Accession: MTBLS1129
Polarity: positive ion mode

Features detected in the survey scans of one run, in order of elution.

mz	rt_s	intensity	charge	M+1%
904.623	162	7.5e3	-	-
800.774	162	5.6e3	-	-
783.625	162	5.4e3	-	-
905.226	162	5.3e3	-	-
789.588	162	5.0e3	-	-
957.944	162	3.7e4	1	10
766.965	162	3.5e4	-	-
957.696	162	3.2e4	2	92
437.865	162	2.0e4	3	74
793.382	162	2.0e4	-	-
792.987	162	1.7e4	1	25
541.281	162	1.7e4	2	52
763.364	162	1.6e4	-	-
958.448	162	1.6e4	-	-
915.448	162	1.5e4	-	-
830.596	162	1.5e4	-	-
953.956	162	1.5e4	-	-
957.447	162	1.4e4	-	-
793.583	162	1.4e4	-	-
787.117	162	1.3e4	2	135
953.704	162	1.3e4	2	106
630.106	162	1.3e4	-	-
915.202	162	1.2e4	2	97
830.799	162	1.1e4	-	-
967.434	162	1.1e4	1	32
639.314	162	1.0e4	-	-
967.186	162	1.0e4	2	93
328.653	162	9.3e3	-	-
763.770	162	8.7e3	-	-
629.901	162	8.4e3	-	-
773.755	162	7.9e3	1	66
770.756	162	7.6e3	-	-
915.951	162	7.5e3	-	-
771.151	162	7.5e3	-	-
792.789	162	7.4e3	-	-
506.621	162	6.7e3	3	79
914.947	162	6.4e3	-	-
953.452	162	5.8e3	-	-
688.331	162	5.6e3	-	-
789.777	162	5.4e3	-	-
